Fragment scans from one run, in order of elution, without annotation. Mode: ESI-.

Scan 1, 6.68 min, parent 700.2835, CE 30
DOMINANT (>40%): [700.2770]
INTERMEDIATE (10-40%): [618.1453,670.3729]
MINOR (<10%): [682.3179]

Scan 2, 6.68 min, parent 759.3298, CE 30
DOMINANT (>40%): [741.3275]
INTERMEDIATE (10-40%): [739.0597]

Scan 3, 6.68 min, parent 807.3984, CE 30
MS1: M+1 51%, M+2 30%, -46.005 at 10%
DOMINANT (>40%): [807.3965]
INTERMEDIATE (10-40%): [807.3132]
MINOR (<10%): [807.4301]

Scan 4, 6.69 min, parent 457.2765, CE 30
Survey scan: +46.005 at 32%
DOMINANT (>40%): [457.2762]
INTERMEDIATE (10-40%): [223.1075]
MINOR (<10%): [88.0400,126.0222,128.0394,144.1107,145.0570,145.0984,152.0745,158.0910,179.1164,180.0948,199.0720,201.1249,216.1030,265.1438,268.1641,285.1978,295.1126,311.2130,312.1478,312.1635,330.9166,342.2401,368.2277,413.2770,413.2941]

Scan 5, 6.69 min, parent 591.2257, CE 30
DOMINANT (>40%): [528.3159,547.1935,573.2248]
INTERMEDIATE (10-40%): [61.9886,485.1515,547.2670,561.2947]
MINOR (<10%): [59.0133,499.2622]

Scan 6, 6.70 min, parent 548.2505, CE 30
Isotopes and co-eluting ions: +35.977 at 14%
DOMINANT (>40%): [548.2505]
INTERMEDIATE (10-40%): [485.8657]

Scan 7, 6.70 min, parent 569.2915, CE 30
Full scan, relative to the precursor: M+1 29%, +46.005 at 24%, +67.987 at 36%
DOMINANT (>40%): [256.1337]
INTERMEDIATE (10-40%): [220.0892]

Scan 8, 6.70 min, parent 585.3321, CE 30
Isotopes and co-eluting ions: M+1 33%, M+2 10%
DOMINANT (>40%): [585.3387]
MINOR (<10%): [59.0187]

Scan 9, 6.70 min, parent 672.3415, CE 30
DOMINANT (>40%): [567.2834,628.3436]
INTERMEDIATE (10-40%): [550.2700,584.3420,627.3470,654.3566]
MINOR (<10%): [583.3282]

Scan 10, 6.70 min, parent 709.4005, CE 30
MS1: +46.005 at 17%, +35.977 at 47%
DOMINANT (>40%): [709.4022]
INTERMEDIATE (10-40%): [679.3947]
MINOR (<10%): [691.2955]

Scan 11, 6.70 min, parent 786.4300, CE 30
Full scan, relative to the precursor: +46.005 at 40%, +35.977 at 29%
DOMINANT (>40%): [786.4400]
MINOR (<10%): [141.0137]

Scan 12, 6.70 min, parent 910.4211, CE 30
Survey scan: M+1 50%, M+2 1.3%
DOMINANT (>40%): [910.4217]
MINOR (<10%): [822.3776]

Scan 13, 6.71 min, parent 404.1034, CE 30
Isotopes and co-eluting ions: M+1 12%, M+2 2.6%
DOMINANT (>40%): [61.9906,222.1268,223.9867,224.7909,228.8063]
INTERMEDIATE (10-40%): [221.9136,224.1917,225.7514,225.9486,227.0563,228.9570]

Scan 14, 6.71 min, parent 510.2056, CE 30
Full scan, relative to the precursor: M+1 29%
DOMINANT (>40%): [466.1755]
INTERMEDIATE (10-40%): [154.0598,362.1531]

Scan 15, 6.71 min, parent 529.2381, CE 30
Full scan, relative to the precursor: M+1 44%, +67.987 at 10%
DOMINANT (>40%): [127.0472,145.1043,400.2541,499.2795]
INTERMEDIATE (10-40%): [128.0352,253.0962,511.1977]

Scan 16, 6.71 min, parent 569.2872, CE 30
DOMINANT (>40%): [128.0374]

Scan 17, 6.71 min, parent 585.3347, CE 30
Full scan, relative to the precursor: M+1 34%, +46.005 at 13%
DOMINANT (>40%): [585.3365]
MINOR (<10%): [343.1936,541.3038,567.3168]

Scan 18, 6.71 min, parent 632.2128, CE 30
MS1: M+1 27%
DOMINANT (>40%): [61.9889,632.2118]
INTERMEDIATE (10-40%): [220.0886]

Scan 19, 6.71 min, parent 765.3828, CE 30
DOMINANT (>40%): [765.3832]
INTERMEDIATE (10-40%): [747.8321]

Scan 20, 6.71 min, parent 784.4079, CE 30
DOMINANT (>40%): [784.4005]
INTERMEDIATE (10-40%): [783.8928,783.9254,784.3124,784.4281,784.4567,784.4932]

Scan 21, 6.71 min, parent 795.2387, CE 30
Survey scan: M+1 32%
DOMINANT (>40%): [795.2372]
MINOR (<10%): [795.3011,795.3215,795.3472,795.4029,795.4808,795.5055]

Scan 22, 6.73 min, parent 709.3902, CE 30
DOMINANT (>40%): [665.3668,691.3006]
INTERMEDIATE (10-40%): [265.1479,621.2521,629.1462,665.3275,679.3989,691.3328]

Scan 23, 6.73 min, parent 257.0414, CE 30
DOMINANT (>40%): [94.9920,240.8924,244.1398,257.0453]
INTERMEDIATE (10-40%): [245.7881]

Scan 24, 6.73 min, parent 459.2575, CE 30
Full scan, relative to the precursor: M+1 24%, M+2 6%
DOMINANT (>40%): [128.0352,145.0993,415.2150,415.2351,429.2421]

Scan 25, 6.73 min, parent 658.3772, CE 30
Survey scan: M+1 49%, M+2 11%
DOMINANT (>40%): [614.3565,658.3788]
INTERMEDIATE (10-40%): [526.2963,570.3254]
MINOR (<10%): [614.4098]

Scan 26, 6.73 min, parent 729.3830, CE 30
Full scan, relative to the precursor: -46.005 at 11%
DOMINANT (>40%): [711.3743,729.3759]
MINOR (<10%): [720.3179]

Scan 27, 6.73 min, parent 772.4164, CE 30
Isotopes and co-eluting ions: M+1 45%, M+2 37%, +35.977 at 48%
DOMINANT (>40%): [772.4257]
MINOR (<10%): [710.3831,754.3569]

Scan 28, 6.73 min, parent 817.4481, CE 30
DOMINANT (>40%): [817.4441]
INTERMEDIATE (10-40%): [787.4323]
MINOR (<10%): [799.4170]

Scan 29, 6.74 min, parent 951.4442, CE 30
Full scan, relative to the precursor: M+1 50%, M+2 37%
DOMINANT (>40%): [933.4495,951.4387]

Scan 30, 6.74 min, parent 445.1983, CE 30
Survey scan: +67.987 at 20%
DOMINANT (>40%): [128.0352,193.0677,280.9492,284.1407]
INTERMEDIATE (10-40%): [240.1394,383.1785,390.9058,427.2435]
MINOR (<10%): [61.9886]

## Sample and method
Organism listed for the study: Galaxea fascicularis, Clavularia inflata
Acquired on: ABI Sciex 6600 TripleTOF
Time: 72 h
Treatment: control (27 °C)
Method: HILIC, negative mode
Material: whole coral holobiont
This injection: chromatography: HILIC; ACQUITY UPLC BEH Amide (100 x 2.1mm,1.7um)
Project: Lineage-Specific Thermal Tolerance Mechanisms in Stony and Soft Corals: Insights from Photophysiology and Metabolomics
